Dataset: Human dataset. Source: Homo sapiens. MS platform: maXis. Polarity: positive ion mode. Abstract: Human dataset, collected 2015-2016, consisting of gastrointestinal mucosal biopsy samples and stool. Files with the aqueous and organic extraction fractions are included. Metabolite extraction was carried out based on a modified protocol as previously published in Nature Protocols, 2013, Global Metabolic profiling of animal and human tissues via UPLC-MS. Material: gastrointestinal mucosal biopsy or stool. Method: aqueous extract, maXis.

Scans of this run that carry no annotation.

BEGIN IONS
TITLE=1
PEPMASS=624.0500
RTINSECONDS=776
393.9796 3
455.9995 3
478.0005 5
540.0186 13
558.0298 4
622.0441 100
END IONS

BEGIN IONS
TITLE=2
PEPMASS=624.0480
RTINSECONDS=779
393.9793 4
478.0010 5
540.0193 13
558.0297 4
622.0443 100
624.0466 3
END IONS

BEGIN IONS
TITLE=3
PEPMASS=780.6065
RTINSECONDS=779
92.8640 13
119.0898 18
146.9850 52
184.0770 82
186.0798 27
307.3061 20
389.3119 100
390.3167 48
392.2975 34
577.5283 16
578.5239 14
599.5183 18
641.5960 15
723.5055 26
END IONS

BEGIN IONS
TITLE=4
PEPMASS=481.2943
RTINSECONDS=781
184.0706 9
185.0698 10
215.8943 9
229.9515 9
231.9149 10
235.0617 10
245.1174 11
263.9165 11
333.1890 9
334.9184 18
345.2444 10
360.1874 10
479.3513 16
481.2932 100
END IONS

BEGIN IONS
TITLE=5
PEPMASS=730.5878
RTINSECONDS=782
97.0706 13
132.1005 6
151.1616 6
152.1509 6
184.0783 100
265.2639 17
307.3053 15
337.2784 15
339.2975 59
340.3018 13
341.3095 11
390.2831 8
392.3030 25
589.5632 14
END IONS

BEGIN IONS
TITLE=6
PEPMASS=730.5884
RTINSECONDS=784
99.0870 8
163.1505 7
183.9222 12
184.0774 99
261.9308 9
265.2559 9
294.3201 8
337.2768 10
339.2968 100
340.2973 21
392.2978 14
587.5472 7
589.5688 7
589.6041 10
END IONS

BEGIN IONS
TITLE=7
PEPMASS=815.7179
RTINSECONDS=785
184.0778 100
185.0817 16
186.0775 4
208.0033 11
629.5551 4
631.5797 3
633.5969 6
END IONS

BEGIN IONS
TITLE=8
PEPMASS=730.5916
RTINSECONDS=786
95.0883 12
109.1050 13
125.0974 8
184.0775 98
247.2445 9
254.0038 8
294.3266 8
307.3096 10
337.2824 11
339.2973 100
340.3033 20
392.3028 26
466.3299 9
589.5665 14
END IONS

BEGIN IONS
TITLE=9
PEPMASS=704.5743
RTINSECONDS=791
184.0756 52
275.0332 8
289.2998 9
307.3062 12
313.2806 100
314.2827 54
315.2890 13
339.2976 26
341.3157 15
392.2993 17
393.3005 9
502.3516 9
564.5476 11
566.5762 10
END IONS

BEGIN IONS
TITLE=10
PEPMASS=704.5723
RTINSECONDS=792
111.1199 9
136.0176 9
152.8280 10
184.0767 55
282.2874 11
307.3008 16
313.2804 100
314.2856 22
315.2809 9
339.2961 26
341.3087 10
392.3045 19
513.5200 9
563.6348 16
END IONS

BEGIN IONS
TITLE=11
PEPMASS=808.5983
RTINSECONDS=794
146.9863 23
184.0778 100
208.0022 36
293.9875 14
305.9435 11
531.9706 11
604.5447 12
605.5521 16
625.5298 21
626.5339 51
627.5529 13
749.5197 14
750.5402 14
808.5989 23
END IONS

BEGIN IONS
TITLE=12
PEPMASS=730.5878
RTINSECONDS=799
135.1195 6
149.1364 6
163.1473 4
184.0757 15
265.2564 6
266.2581 5
294.3220 4
307.3065 12
308.3055 4
339.2964 100
340.2974 22
392.3007 24
393.3101 6
589.5650 4
END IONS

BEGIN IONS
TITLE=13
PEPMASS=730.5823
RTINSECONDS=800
109.1052 5
121.1029 6
135.1186 5
149.1355 9
184.0727 9
265.2569 6
294.3191 8
307.3027 14
308.2973 8
339.2925 100
340.2978 29
367.3253 6
392.2960 23
589.5628 8
END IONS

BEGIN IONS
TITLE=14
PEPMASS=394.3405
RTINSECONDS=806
106.0633 1
134.0946 16
135.0968 2
322.2466 4
323.2542 4
324.2586 1
394.3403 100
END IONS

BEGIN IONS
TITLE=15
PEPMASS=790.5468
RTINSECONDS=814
95.0845 18
158.9576 12
173.0297 15
184.0708 91
185.0691 11
266.2603 12
341.2982 23
354.2883 11
436.1516 11
474.1745 12
603.5175 32
605.5443 100
606.5408 33
607.5526 11
END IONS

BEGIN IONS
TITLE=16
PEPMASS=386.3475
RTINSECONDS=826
133.9750 6
145.0645 6
151.1140 6
193.1704 6
214.8455 6
241.2502 6
243.1465 6
252.9482 6
279.2736 6
293.0933 5
370.3121 14
384.1997 6
384.3205 9
386.3470 100
END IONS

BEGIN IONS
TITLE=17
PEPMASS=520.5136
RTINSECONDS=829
108.0824 10
121.0997 10
155.0085 9
162.9221 11
167.0074 9
234.1209 9
264.2703 100
265.2735 26
267.2951 9
282.2872 17
313.2883 9
352.2595 9
355.2055 11
517.3821 9
END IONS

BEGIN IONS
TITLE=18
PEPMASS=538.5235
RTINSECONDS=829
252.2719 16
256.2660 4
264.2715 100
265.2740 27
282.2819 16
283.2869 6
520.5097 4
END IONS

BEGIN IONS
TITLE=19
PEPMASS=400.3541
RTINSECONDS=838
176.0426 9
178.0925 7
190.9019 8
233.0764 9
234.0745 8
247.2372 8
269.9720 7
306.9892 12
341.1542 8
357.2405 8
384.3198 12
385.2438 7
385.3331 11
400.3550 100
END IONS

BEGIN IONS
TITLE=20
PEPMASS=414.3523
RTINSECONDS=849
171.9977 9
184.8786 10
189.0123 10
196.9590 9
200.8500 9
229.9523 10
244.1555 9
257.1385 10
278.1315 11
321.2616 9
326.3262 9
398.3241 10
412.3374 13
414.3551 100
END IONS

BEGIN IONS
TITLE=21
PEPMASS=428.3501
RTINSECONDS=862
158.9496 21
159.9517 9
184.9977 11
200.8357 10
205.1060 12
225.0223 11
294.9148 13
327.1978 9
348.1369 9
361.2081 9
371.2729 10
426.2962 13
426.3928 9
428.3479 100
END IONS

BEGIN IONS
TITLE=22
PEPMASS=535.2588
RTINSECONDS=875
158.9486 11
184.8630 9
293.0310 9
344.7757 10
351.1864 10
365.1187 15
381.1010 10
399.1313 9
415.2097 9
423.2105 9
532.2871 17
533.2817 23
533.2988 14
535.2598 100
END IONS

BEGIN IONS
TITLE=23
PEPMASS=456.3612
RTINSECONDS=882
121.0894 7
172.0928 9
184.8644 6
193.1480 7
205.1006 7
218.8828 6
232.1401 7
327.1434 6
331.1786 7
340.7087 7
393.1564 6
413.2503 7
454.1988 7
456.3594 100
END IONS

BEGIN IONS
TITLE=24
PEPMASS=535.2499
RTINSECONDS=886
104.9770 15
140.0235 19
158.9413 13
178.9666 12
183.0392 13
213.0768 18
221.0682 14
233.0534 13
253.2222 18
301.1677 23
303.1128 16
355.2202 20
533.2635 45
535.2521 100
END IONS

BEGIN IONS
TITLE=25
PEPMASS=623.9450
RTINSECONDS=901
331.9063 3
351.9078 3
393.9130 6
455.9197 4
457.9202 3
475.9284 7
477.9176 6
539.9312 11
557.9393 6
621.3333 3
621.9389 100
622.3353 3
END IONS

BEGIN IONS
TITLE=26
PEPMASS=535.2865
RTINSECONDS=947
137.0451 10
228.0735 11
249.8781 10
284.1060 12
365.1325 17
366.1339 10
381.7812 9
491.2149 11
499.2476 9
504.8146 9
532.5759 10
533.2722 13
533.3207 9
535.2877 100
END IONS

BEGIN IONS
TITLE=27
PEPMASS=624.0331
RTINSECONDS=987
393.9700 3
475.9914 3
477.9889 7
540.0049 13
558.0161 4
622.0290 100
END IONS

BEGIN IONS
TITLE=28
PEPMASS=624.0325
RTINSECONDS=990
393.9694 3
477.9887 5
540.0047 14
558.0164 5
622.0291 100
END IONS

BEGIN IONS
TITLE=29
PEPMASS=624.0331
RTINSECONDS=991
393.9690 4
475.9912 4
477.9882 6
540.0052 12
558.0153 4
622.0287 100
END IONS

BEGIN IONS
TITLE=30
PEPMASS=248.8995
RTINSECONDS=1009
113.9624 20
115.9581 100
116.9581 14
124.0866 14
133.9708 46
141.0012 13
148.0876 14
167.9162 15
172.9340 10
180.9932 12
185.9228 11
189.8846 12
190.8739 11
203.9363 11
END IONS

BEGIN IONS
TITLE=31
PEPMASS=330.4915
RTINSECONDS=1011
172.8604 100
189.8729 18
190.8715 96
191.8755 19
200.8658 47
202.8714 52
208.8825 57
218.8668 27
226.8940 79
236.8755 27
246.8606 27
254.8877 20
264.8723 21
282.8833 26
END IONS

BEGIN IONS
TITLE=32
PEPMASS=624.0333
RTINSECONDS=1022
393.9697 3
477.9888 5
540.0056 11
558.0159 4
622.0305 100
END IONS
